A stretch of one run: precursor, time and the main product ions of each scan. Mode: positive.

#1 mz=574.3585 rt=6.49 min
217.095 ... 100%;
556.331 ... 49%;
443.254 ... 44%;
242.149 ... 41%;
235.108 ... 40%;
574.359 ... 38%;
330.189 ... 28%;
279.157 ... 26%;
121.070 ... 23%;
279.215 ... 17%;
86.102 ... 15%;
100.112 ... 10%;
327.192 ... 9%;
298.212 ... 9%;
259.151 ... 8%;
227.179 ... 8%;
189.097 ... 7%;
149.027 ... 6%;
86.094 ... 5%

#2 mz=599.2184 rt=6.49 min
599.220 ... 100%;
83.050 ... 46%;
499.164 ... 33%;
227.093 ... 25%;
399.113 ... 23%;
327.145 ... 21%;
425.114 ... 20%;
194.995 ... 19%;
249.046 ... 12%;
411.120 ... 11%;
285.097 ... 10%;
307.084 ... 10%;
457.133 ... 9%;
379.072 ... 8%;
309.059 ... 8%;
337.065 ... 8%;
283.049 ... 8%;
55.056 ... 7%;
209.076 ... 7%;
235.028 ... 7%;
365.086 ... 7%;
499.677 ... 7%;
493.155 ... 7%;
436.145 ... 6%;
290.273 ... 6%;
581.196 ... 6%;
539.176 ... 6%;
277.039 ... 5%;
409.146 ... 5%;
253.073 ... 5%;
97.026 ... 4%;
336.088 ... 4%;
127.039 ... 4%;
101.063 ... 4%;
511.170 ... 4%;
399.128 ... 4%

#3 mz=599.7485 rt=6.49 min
83.049 ... 100%;
227.092 ... 47%;
499.669 ... 46%;
327.142 ... 41%;
281.065 ... 31%;
97.028 ... 26%;
365.093 ... 25%;
425.124 ... 23%;
400.115 ... 22%;
283.052 ... 20%;
426.118 ... 17%;
101.060 ... 17%;
127.039 ... 16%;
55.057 ... 14%;
599.757 ... 13%;
249.046 ... 13%;
529.185 ... 13%;
235.023 ... 13%;
213.041 ... 12%;
399.092 ... 11%;
309.133 ... 11%;
399.111 ... 10%;
349.131 ... 8%;
347.066 ... 8%;
344.073 ... 8%;
81.034 ... 7%;
310.130 ... 7%;
225.059 ... 6%;
499.655 ... 6%;
209.088 ... 6%;
425.095 ... 6%;
228.093 ... 5%;
253.074 ... 4%;
236.025 ... 4%;
84.051 ... 4%;
139.010 ... 3%

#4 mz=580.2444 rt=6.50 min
83.048 ... 100%;
245.103 ... 45%;
227.092 ... 32%;
55.058 ... 22%;
327.157 ... 19%;
301.141 ... 19%;
536.318 ... 16%;
209.080 ... 15%;
101.058 ... 11%;
101.065 ... 11%;
327.146 ... 10%;
545.327 ... 8%;
133.099 ... 8%;
127.038 ... 8%;
489.186 ... 8%;
46.071 ... 7%;
309.143 ... 6%;
170.195 ... 5%

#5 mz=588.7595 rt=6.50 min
83.049 ... 100%;
245.099 ... 72%;
227.091 ... 72%;
327.147 ... 60%;
309.144 ... 26%;
227.103 ... 15%;
97.032 ... 13%;
127.039 ... 11%;
109.029 ... 10%;
69.034 ... 8%;
454.175 ... 7%;
453.188 ... 7%;
353.131 ... 6%;
84.054 ... 6%;
55.055 ... 4%

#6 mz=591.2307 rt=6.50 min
409.133 ... 100%;
574.282 ... 87%;
574.349 ... 82%;
83.049 ... 64%;
243.215 ... 62%;
574.378 ... 55%;
556.342 ... 54%;
146.060 ... 46%;
261.218 ... 43%;
428.670 ... 32%;
171.114 ... 30%;
235.099 ... 29%;
227.097 ... 29%;
278.247 ... 29%;
242.154 ... 27%;
428.160 ... 24%;
296.257 ... 20%;
97.029 ... 19%;
267.069 ... 19%;
265.106 ... 19%;
443.259 ... 16%;
265.095 ... 16%;
217.098 ... 14%;
327.132 ... 14%;
295.257 ... 13%;
223.084 ... 11%;
330.181 ... 10%;
409.156 ... 8%;
81.034 ... 7%;
291.075 ... 7%;
279.238 ... 6%;
237.102 ... 6%;
227.088 ... 6%

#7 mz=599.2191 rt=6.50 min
599.211 ... 100%;
83.050 ... 38%;
399.107 ... 38%;
425.095 ... 17%;
227.091 ... 17%;
336.100 ... 15%;
499.165 ... 13%;
425.113 ... 12%;
307.057 ... 12%;
281.076 ... 10%;
499.663 ... 9%;
97.027 ... 8%;
411.134 ... 8%;
101.060 ... 8%;
139.009 ... 7%;
539.116 ... 7%;
343.087 ... 7%;
277.033 ... 7%;
411.122 ... 7%;
499.151 ... 7%;
214.045 ... 7%;
450.155 ... 6%;
180.978 ... 6%;
309.064 ... 6%;
353.127 ... 6%;
327.135 ... 5%;
563.290 ... 5%;
283.049 ... 5%;
499.181 ... 5%;
255.017 ... 5%;
253.068 ... 5%;
235.030 ... 5%;
343.062 ... 4%;
325.068 ... 4%;
315.079 ... 4%;
281.060 ... 4%

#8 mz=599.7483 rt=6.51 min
83.050 ... 100%;
327.144 ... 99%;
227.095 ... 50%;
399.120 ... 50%;
281.075 ... 34%;
499.663 ... 34%;
515.200 ... 30%;
411.133 ... 27%;
97.029 ... 26%;
309.146 ... 24%;
185.088 ... 23%;
499.675 ... 22%;
499.691 ... 22%;
55.058 ... 17%;
425.115 ... 14%;
400.109 ... 13%;
223.031 ... 10%;
557.182 ... 8%;
209.081 ... 7%;
101.062 ... 7%;
399.139 ... 7%;
349.143 ... 6%;
309.125 ... 6%;
271.154 ... 6%;
255.084 ... 5%;
84.061 ... 5%;
140.007 ... 4%;
98.033 ... 3%;
84.053 ... 3%

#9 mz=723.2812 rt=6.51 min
667.213 ... 100%;
649.199 ... 33%;
611.155 ... 33%;
723.275 ... 32%;
313.072 ... 24%;
311.056 ... 17%;
327.088 ... 15%;
339.121 ... 12%;
383.150 ... 11%;
599.148 ... 10%;
367.113 ... 10%;
417.100 ... 9%;
315.089 ... 8%;
301.105 ... 8%;
599.171 ... 8%;
285.076 ... 7%;
365.101 ... 7%;
221.119 ... 6%;
593.147 ... 5%;
381.131 ... 5%;
515.153 ... 5%;
367.131 ... 5%;
581.137 ... 5%;
165.056 ... 4%;
287.090 ... 4%;
329.105 ... 4%;
668.213 ... 4%;
325.085 ... 3%;
447.100 ... 3%;
339.081 ... 3%;
325.063 ... 3%;
357.173 ... 3%;
299.053 ... 3%;
353.144 ... 3%;
417.125 ... 3%;
381.152 ... 3%

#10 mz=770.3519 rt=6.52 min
721.290 ... 100%;
665.238 ... 96%;
753.324 ... 74%;
721.319 ... 67%;
455.204 ... 59%;
753.245 ... 51%;
316.228 ... 39%;
455.224 ... 35%;
735.283 ... 34%;
316.277 ... 33%;
697.232 ... 27%;
441.189 ... 22%;
679.211 ... 22%;
221.118 ... 22%;
298.280 ... 20%;
167.076 ... 19%;
397.136 ... 17%;
697.210 ... 16%;
653.220 ... 16%;
491.202 ... 14%;
460.270 ... 13%;
369.136 ... 12%;
339.119 ... 11%;
339.131 ... 11%;
251.100 ... 10%;
477.147 ... 9%;
456.217 ... 9%;
437.219 ... 9%;
409.181 ... 8%;
153.054 ... 8%;
147.042 ... 8%;
722.304 ... 6%;
696.177 ... 5%;
409.139 ... 4%;
409.159 ... 4%;
86.097 ... 4%

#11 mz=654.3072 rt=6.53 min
654.298 ... 100%;
163.074 ... 28%;
107.049 ... 11%;
265.124 ... 10%;
325.148 ... 9%;
121.064 ... 8%;
105.070 ... 8%;
619.324 ... 8%;
295.136 ... 7%;
133.064 ... 6%;
189.088 ... 6%;
159.081 ... 5%;
267.098 ... 4%;
119.051 ... 4%;
619.377 ... 4%;
147.078 ... 4%;
145.069 ... 4%;
207.101 ... 4%;
277.112 ... 3%;
325.068 ... 3%;
295.118 ... 3%;
281.120 ... 3%;
131.051 ... 2%;
251.106 ... 2%;
161.062 ... 2%;
143.084 ... 2%;
135.080 ... 2%;
213.089 ... 1%;
173.096 ... 1%;
487.213 ... 1%;
177.089 ... 1%;
93.073 ... 1%;
91.052 ... 1%;
269.112 ... 1%;
130.075 ... 1%

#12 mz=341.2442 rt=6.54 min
95.085 ... 100%;
261.216 ... 86%;
149.135 ... 82%;
133.103 ... 72%;
109.105 ... 56%;
105.067 ... 50%;
55.058 ... 50%;
91.057 ... 43%;
46.068 ... 42%;
81.034 ... 40%;
81.074 ... 40%;
67.054 ... 37%;
95.089 ... 35%;
79.054 ... 32%;
131.095 ... 31%;
123.108 ... 30%;
119.089 ... 29%;
97.067 ... 26%;
131.088 ... 26%;
86.061 ... 25%;
121.104 ... 20%;
107.081 ... 18%;
81.066 ... 16%;
77.043 ... 16%;
152.072 ... 11%;
138.087 ... 10%;
100.078 ... 9%;
93.072 ... 9%;
69.075 ... 7%;
45.037 ... 6%

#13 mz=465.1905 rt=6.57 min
409.124 ... 100%;
465.188 ... 81%;
409.143 ... 39%;
181.050 ... 30%;
396.115 ... 29%;
353.064 ... 24%;
255.064 ... 23%;
363.126 ... 17%;
391.112 ... 13%;
447.165 ... 12%;
227.063 ... 10%;
381.108 ... 7%;
229.090 ... 7%;
279.098 ... 6%;
311.130 ... 6%;
397.124 ... 5%;
353.132 ... 5%;
341.056 ... 5%;
340.054 ... 5%;
327.124 ... 5%;
381.138 ... 4%;
143.088 ... 4%;
133.065 ... 4%;
211.074 ... 4%;
450.377 ... 4%;
447.197 ... 4%;
381.153 ... 4%;
348.105 ... 3%;
135.081 ... 3%;
129.071 ... 3%;
282.088 ... 3%;
271.058 ... 3%;
247.062 ... 3%;
189.129 ... 3%;
167.067 ... 2%;
157.065 ... 2%

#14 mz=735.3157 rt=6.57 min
735.307 ... 100%;
395.110 ... 46%;
679.185 ... 19%;
369.137 ... 17%;
367.122 ... 11%;
311.052 ... 11%;
717.256 ... 10%;
367.154 ... 10%;
679.212 ... 6%;
527.152 ... 5%;
703.258 ... 4%;
313.071 ... 4%;
667.200 ... 4%;
677.264 ... 4%;
329.099 ... 4%;
527.181 ... 4%;
329.130 ... 3%;
353.100 ... 3%;
661.160 ... 2%;
285.073 ... 2%;
517.205 ... 2%;
367.106 ... 2%;
651.178 ... 2%;
341.152 ... 2%;
339.045 ... 2%;
299.065 ... 2%;
284.034 ... 2%;
421.194 ... 2%;
327.117 ... 1%;
296.035 ... 1%;
179.033 ... 1%;
319.020 ... 1%;
299.047 ... 1%;
353.138 ... 1%;
303.311 ... 1%;
285.190 ... 1%

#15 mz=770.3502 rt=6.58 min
721.310 ... 100%;
697.249 ... 60%;
721.279 ... 46%;
721.245 ... 31%;
653.243 ... 25%;
753.298 ... 24%;
491.208 ... 21%;
653.220 ... 21%;
753.323 ... 19%;
318.239 ... 17%;
471.190 ... 15%;
735.275 ... 15%;
753.355 ... 13%;
251.118 ... 12%;
753.268 ... 11%;
343.114 ... 10%;
343.148 ... 10%;
585.253 ... 10%;
529.184 ... 9%;
470.187 ... 9%;
456.255 ... 9%;
665.231 ... 7%;
167.070 ... 7%;
219.103 ... 6%;
177.048 ... 5%;
561.204 ... 3%;
397.130 ... 3%;
383.156 ... 3%;
365.142 ... 3%;
316.214 ... 2%

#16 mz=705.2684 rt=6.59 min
299.093 ... 100%;
705.268 ... 95%;
649.204 ... 29%;
649.180 ... 15%;
407.191 ... 10%;
351.118 ... 7%;
410.193 ... 3%;
409.199 ... 3%;
339.120 ... 3%;
410.208 ... 2%;
365.129 ... 2%;
314.328 ... 1%

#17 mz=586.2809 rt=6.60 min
163.074 ... 100%;
419.186 ... 51%;
586.285 ... 30%;
107.053 ... 26%;
269.112 ... 20%;
318.240 ... 15%;
269.105 ... 14%;
145.063 ... 5%;
135.119 ... 5%

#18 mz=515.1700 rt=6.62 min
487.186 ... 100%;
459.107 ... 78%;
363.127 ... 66%;
309.087 ... 49%;
431.101 ... 29%;
255.063 ... 28%;
371.094 ... 27%;
307.057 ... 24%;
431.129 ... 22%;
365.137 ... 20%;
295.057 ... 18%;
265.091 ... 17%;
207.106 ... 15%;
199.158 ... 10%;
77.039 ... 3%

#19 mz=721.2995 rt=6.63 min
367.154 ... 100%;
665.200 ... 49%;
365.135 ... 29%;
353.136 ... 27%;
299.095 ... 18%;
485.159 ... 16%;
633.159 ... 14%;
339.128 ... 13%;
495.137 ... 12%;
489.150 ... 12%;
665.230 ... 12%;
381.128 ... 11%;
704.445 ... 10%;
311.096 ... 10%;
407.177 ... 8%;
703.261 ... 7%;
703.199 ... 7%;
634.155 ... 7%;
301.101 ... 6%;
515.209 ... 6%;
513.140 ... 6%;
424.288 ... 6%;
409.191 ... 5%;
365.107 ... 5%;
311.061 ... 5%;
647.206 ... 5%;
637.212 ... 5%;
555.146 ... 4%;
221.117 ... 4%;
485.173 ... 4%;
703.236 ... 4%;
381.109 ... 4%;
352.102 ... 3%;
341.149 ... 3%;
315.133 ... 3%;
351.129 ... 3%

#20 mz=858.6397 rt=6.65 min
544.350 ... 100%;
516.361 ... 18%;
431.262 ... 17%;
403.255 ... 8%;
545.351 ... 7%;
397.282 ... 7%;
546.353 ... 6%;
318.172 ... 5%;
516.336 ... 4%;
499.329 ... 4%;
459.259 ... 4%;
284.190 ... 4%;
566.341 ... 4%;
403.285 ... 3%;
386.238 ... 3%;
526.326 ... 3%;
471.363 ... 2%;
352.256 ... 2%;
516.389 ... 2%;
431.230 ... 2%;
542.612 ... 1%

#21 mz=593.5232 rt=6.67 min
296.255 ... 100%;
280.267 ... 78%;
279.228 ... 34%;
261.224 ... 17%;
163.148 ... 12%;
278.248 ... 12%;
263.241 ... 9%;
263.230 ... 9%;
95.087 ... 8%;
297.251 ... 7%;
295.246 ... 7%;
203.179 ... 6%;
313.252 ... 6%;
210.078 ... 5%;
109.100 ... 4%;
179.175 ... 4%;
280.239 ... 4%;
119.084 ... 4%;
251.240 ... 3%;
109.110 ... 3%;
245.223 ... 3%;
209.094 ... 3%;
137.138 ... 3%;
123.122 ... 2%;
93.069 ... 2%;
83.089 ... 2%;
298.279 ... 2%;
233.225 ... 2%;
123.115 ... 1%;
114.091 ... 1%;
105.067 ... 1%

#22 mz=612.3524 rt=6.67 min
571.309 ... 100%;
357.062 ... 71%;
280.259 ... 70%;
145.065 ... 69%;
317.230 ... 68%;
566.307 ... 63%;
571.283 ... 55%;
316.225 ... 51%;
223.134 ... 43%;
318.231 ... 41%;
163.073 ... 34%;
121.060 ... 33%;
343.153 ... 28%;
107.049 ... 22%;
355.056 ... 22%;
355.075 ... 22%;
319.240 ... 20%;
177.093 ... 20%;
175.152 ... 20%;
266.987 ... 19%;
445.260 ... 16%;
193.089 ... 16%;
356.062 ... 14%;
325.136 ... 14%;
571.253 ... 14%;
525.298 ... 13%;
181.086 ... 10%;
577.360 ... 9%;
543.298 ... 9%;
133.062 ... 9%;
485.286 ... 8%;
91.059 ... 7%;
147.082 ... 5%

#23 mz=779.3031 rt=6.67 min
779.300 ... 100%;
747.270 ... 10%;
744.406 ... 6%;
529.191 ... 3%;
719.277 ... 2%;
318.260 ... 1%;
719.253 ... 1%;
183.067 ... 1%

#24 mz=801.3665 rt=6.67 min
801.367 ... 100%;
241.109 ... 85%;
752.297 ... 48%;
155.067 ... 33%;
710.217 ... 28%;
327.143 ... 26%;
69.033 ... 23%;
345.143 ... 20%;
752.243 ... 19%;
173.078 ... 9%;
610.268 ... 9%;
395.179 ... 7%;
259.111 ... 6%;
258.280 ... 6%;
87.043 ... 3%

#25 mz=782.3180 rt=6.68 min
733.262 ... 100%;
782.324 ... 60%;
733.306 ... 54%;
609.194 ... 49%;
765.317 ... 43%;
765.287 ... 34%;
733.233 ... 21%;
733.219 ... 19%;
367.142 ... 16%;
694.174 ... 15%;
344.158 ... 8%;
750.293 ... 8%;
167.069 ... 7%;
557.185 ... 7%;
525.120 ... 7%;
341.246 ... 5%;
709.190 ... 4%;
515.164 ... 3%;
411.140 ... 3%

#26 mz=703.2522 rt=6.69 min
363.123 ... 100%;
703.251 ... 89%;
364.129 ... 71%;
320.071 ... 19%;
332.106 ... 18%;
348.107 ... 15%;
308.069 ... 14%;
647.202 ... 12%;
293.044 ... 11%;
351.118 ... 11%;
688.221 ... 6%;
295.061 ... 5%;
294.059 ... 4%;
339.122 ... 4%;
335.120 ... 4%;
333.078 ... 3%;
255.066 ... 3%;
367.150 ... 3%;
496.154 ... 3%;
309.069 ... 3%;
309.091 ... 3%;
331.087 ... 2%;
304.116 ... 2%;
409.199 ... 2%;
363.096 ... 2%;
322.083 ... 2%;
685.345 ... 2%;
279.106 ... 2%;
86.092 ... 2%;
499.173 ... 2%;
390.235 ... 1%;
345.252 ... 1%;
309.083 ... 1%;
283.053 ... 1%;
217.085 ... 1%

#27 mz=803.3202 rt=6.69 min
803.329 ... 100%;
771.195 ... 35%;
155.070 ... 16%;
785.304 ... 16%;
771.279 ... 13%;
506.286 ... 10%;
399.141 ... 10%;
786.311 ... 10%;
435.185 ... 9%;
273.113 ... 9%;
736.289 ... 9%;
729.231 ... 9%;
335.227 ... 8%;
317.204 ... 8%;
421.190 ... 7%;
405.119 ... 7%;
173.079 ... 6%;
533.151 ... 5%;
280.270 ... 3%;
623.215 ... 3%;
87.045 ... 2%;
69.041 ... 2%

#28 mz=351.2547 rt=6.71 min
291.189 ... 100%;
265.047 ... 46%;
295.065 ... 21%;
293.041 ... 18%;
179.099 ... 18%;
277.213 ... 18%;
97.061 ... 16%;
93.071 ... 16%;
336.090 ... 15%;
181.071 ... 14%;
305.074 ... 14%;
295.045 ... 14%;
292.173 ... 14%;
99.082 ... 13%;
265.061 ... 13%;
95.091 ... 10%;
135.119 ... 9%;
291.168 ... 7%;
151.061 ... 7%;
179.144 ... 5%;
81.068 ... 5%;
67.058 ... 4%;
179.155 ... 4%

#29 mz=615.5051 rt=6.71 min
318.242 ... 100%;
318.300 ... 28%;
320.255 ... 19%;
290.272 ... 8%;
615.498 ... 7%;
347.213 ... 5%;
319.255 ... 5%;
319.233 ... 3%

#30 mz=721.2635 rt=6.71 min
721.264 ... 100%;
665.198 ... 47%;
653.210 ... 11%;
379.133 ... 10%;
487.170 ... 8%;
381.136 ... 6%;
609.137 ... 6%;
647.195 ... 5%;
513.165 ... 5%;
367.153 ... 5%;
353.148 ... 4%;
235.095 ... 4%;
367.117 ... 4%;
653.184 ... 4%;
299.096 ... 4%;
665.264 ... 4%;
597.148 ... 3%;
221.120 ... 3%;
233.090 ... 3%;
457.081 ... 3%;
703.230 ... 3%;
703.399 ... 3%;
689.233 ... 3%;
637.180 ... 3%;
635.192 ... 3%;
501.146 ... 3%;
507.084 ... 3%;
318.245 ... 2%;
381.154 ... 2%;
355.148 ... 2%;
591.139 ... 2%;
501.167 ... 2%;
407.179 ... 2%;
367.132 ... 2%;
513.148 ... 2%;
320.250 ... 2%

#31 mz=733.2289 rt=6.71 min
367.155 ... 100%;
715.259 ... 87%;
381.129 ... 42%;
365.103 ... 31%;
677.155 ... 28%;
395.164 ... 25%;
705.234 ... 24%;
353.139 ... 24%;
339.124 ... 20%;
677.204 ... 19%;
235.098 ... 18%;
705.282 ... 17%;
369.123 ... 16%;
351.116 ... 15%;
701.223 ... 14%;
395.109 ... 11%;
367.113 ... 10%;
715.231 ... 10%;
285.072 ... 9%;
393.105 ... 7%;
393.142 ... 7%;
163.074 ... 7%;
721.277 ... 5%;
369.139 ... 3%

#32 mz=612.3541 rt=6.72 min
612.355 ... 100%;
320.256 ... 48%;
223.132 ... 46%;
343.159 ... 43%;
356.083 ... 42%;
318.243 ... 39%;
297.248 ... 38%;
133.064 ... 35%;
107.049 ... 34%;
163.073 ... 33%;
279.237 ... 33%;
269.000 ... 24%;
595.315 ... 24%;
317.228 ... 22%;
289.122 ... 21%;
280.263 ... 20%;
121.065 ... 20%;
177.084 ... 20%;
269.213 ... 18%;
95.084 ... 18%;
147.080 ... 18%;
181.083 ... 16%;
263.257 ... 16%;
343.144 ... 14%;
325.157 ... 13%;
268.010 ... 12%;
251.208 ... 12%;
221.083 ... 11%;
355.068 ... 9%;
145.062 ... 9%;
326.298 ... 9%;
316.225 ... 9%;
135.082 ... 9%;
109.102 ... 8%;
175.071 ... 6%;
219.098 ... 5%

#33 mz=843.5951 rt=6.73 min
558.365 ... 100%;
445.280 ... 10%;
530.369 ... 10%;
417.290 ... 4%;
332.201 ... 4%;
298.210 ... 3%;
400.264 ... 2%;
513.340 ... 2%;
199.180 ... 2%;
329.225 ... 2%;
185.128 ... 1%;
575.375 ... 1%;
219.111 ... 1%;
411.311 ... 1%;
86.098 ... 1%;
227.174 ... 1%;
225.201 ... 1%

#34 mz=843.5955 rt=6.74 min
558.364 ... 100%;
530.364 ... 13%;
445.280 ... 11%;
705.260 ... 6%;
575.394 ... 5%;
332.198 ... 4%;
411.294 ... 4%;
417.287 ... 3%;
513.351 ... 2%;
298.221 ... 2%;
473.270 ... 1%;
227.177 ... 1%;
675.255 ... 1%;
445.249 ... 1%

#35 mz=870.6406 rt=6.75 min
558.365 ... 100%;
530.364 ... 12%;
445.281 ... 11%;
411.296 ... 6%;
332.193 ... 4%;
513.344 ... 4%;
296.255 ... 4%;
318.246 ... 4%;
298.213 ... 3%;
575.389 ... 2%;
417.287 ... 2%;
602.336 ... 1%;
374.248 ... 1%;
400.265 ... 1%;
559.361 ... 1%

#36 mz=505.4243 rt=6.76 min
505.430 ... 100%;
487.420 ... 16%;
163.153 ... 12%;
81.072 ... 11%;
147.113 ... 9%;
325.235 ... 8%;
136.124 ... 8%;
291.153 ... 8%;
107.087 ... 2%;
67.056 ... 2%

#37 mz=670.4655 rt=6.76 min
280.264 ... 100%;
318.248 ... 37%;
263.240 ... 29%;
245.224 ... 19%;
318.230 ... 13%;
175.147 ... 2%;
165.162 ... 2%;
133.069 ... 2%

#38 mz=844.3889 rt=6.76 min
559.364 ... 100%;
558.369 ... 50%;
446.293 ... 16%;
155.070 ... 9%;
530.377 ... 9%;
327.142 ... 9%;
431.194 ... 6%;
535.237 ... 5%;
531.378 ... 5%;
558.406 ... 4%;
69.036 ... 4%;
267.085 ... 4%;
411.297 ... 4%;
558.325 ... 3%;
241.103 ... 3%;
418.293 ... 2%;
809.522 ... 2%;
401.259 ... 1%;
296.250 ... 1%

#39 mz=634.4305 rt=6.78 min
437.352 ... 100%;
320.251 ... 58%;
409.348 ... 56%;
581.349 ... 36%;
455.364 ... 32%;
337.250 ... 30%;
191.181 ... 29%;
322.260 ... 20%;
257.265 ... 20%;
181.124 ... 14%;
319.223 ... 13%;
272.261 ... 12%;
598.503 ... 12%;
163.147 ... 10%;
247.171 ... 8%;
80.049 ... 5%;
297.257 ... 4%;
119.085 ... 3%

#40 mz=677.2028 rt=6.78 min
603.128 ... 100%;
621.140 ... 88%;
380.209 ... 37%;
369.121 ... 31%;
367.129 ... 26%;
296.030 ... 19%;
409.280 ... 16%;
631.482 ... 14%;
425.201 ... 11%;
334.199 ... 10%;
367.119 ... 5%;
337.085 ... 5%;
313.070 ... 5%;
311.051 ... 5%

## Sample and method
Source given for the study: unidentified soil organisms
MS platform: TripleTOF 5600
Study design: Untargeted metabolomics of soil samples was used to study how soil metabolites change under different nitrogen deposition conditions.
Material: soil
Method: positive mode, TripleTOF 5600
Dataset: Nitrogen deposition soil samples
